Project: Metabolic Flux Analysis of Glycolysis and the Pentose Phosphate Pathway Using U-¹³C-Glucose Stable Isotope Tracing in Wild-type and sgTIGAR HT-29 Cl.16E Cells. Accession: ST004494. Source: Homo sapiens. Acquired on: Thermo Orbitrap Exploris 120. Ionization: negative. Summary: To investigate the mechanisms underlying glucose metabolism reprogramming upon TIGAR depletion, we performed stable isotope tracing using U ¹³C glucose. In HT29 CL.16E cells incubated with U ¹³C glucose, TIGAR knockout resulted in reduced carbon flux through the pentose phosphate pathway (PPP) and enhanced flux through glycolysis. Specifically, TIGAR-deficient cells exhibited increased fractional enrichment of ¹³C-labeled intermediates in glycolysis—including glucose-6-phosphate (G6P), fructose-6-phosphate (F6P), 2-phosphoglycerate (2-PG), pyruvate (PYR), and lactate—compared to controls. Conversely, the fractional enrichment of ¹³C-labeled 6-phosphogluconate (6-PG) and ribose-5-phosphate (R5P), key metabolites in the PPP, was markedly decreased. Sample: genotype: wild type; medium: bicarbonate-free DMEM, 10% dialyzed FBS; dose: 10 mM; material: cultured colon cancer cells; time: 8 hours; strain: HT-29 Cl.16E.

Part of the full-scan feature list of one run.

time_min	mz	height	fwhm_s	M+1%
5.26	197.0568	2.6e5	2	-
5.26	305.7125	2.3e5	2	55
5.26	410.0615	2.2e5	5	-
5.26	171.0411	2.2e5	2	-
5.26	114.0188	1.9e5	1	-
5.26	697.0867	1.9e5	3	-
5.26	74.0240	1.9e5	2	-
5.26	329.0562	1.9e5	2	-
5.26	78.9590	1.8e6	2	-
5.26	203.0866	1.6e6	2	-
5.26	201.0255	1.5e6	14	9
5.26	681.1135	6.6e5	4	-
5.26	382.1215	4.2e5	2	-
5.26	695.0800	2.4e5	4	-
5.26	1012.1825	2.4e5	3	41
5.26	136.0243	2.3e5	3	-
5.26	326.9908	1.9e5	2	-
5.26	134.8947	4.8e5	3	-
5.26	85.0043	3.0e5	27	-
5.26	680.1095	2.9e5	4	-
5.26	101.0244	2.8e5	2	-
5.26	346.0392	2.1e5	3	-
5.27	352.0471	5.4e5	5	20
5.27	130.0874	3.6e5	7	-
5.27	161.0456	1.4e6	2	-
5.27	669.1344	8.0e5	3	24
5.27	664.1176	7.6e5	2	24
5.27	112.0517	5.4e5	10	-
5.27	167.0657	5.3e5	2	-
5.27	674.1510	4.6e5	3	40
5.27	99.0452	3.5e5	2	-
5.27	366.0143	2.1e5	5	-
5.28	165.0590	2.6e5	3	-
5.28	448.0174	2.0e5	5	-
5.28	432.0434	7.2e5	3	18
5.29	78.9591	8.3e5	2	-
5.29	514.0465	4.0e5	3	-
5.29	223.0200	2.7e5	3	-
5.29	596.0498	1.9e5	3	-
5.29	154.0622	9.1e5	3	-
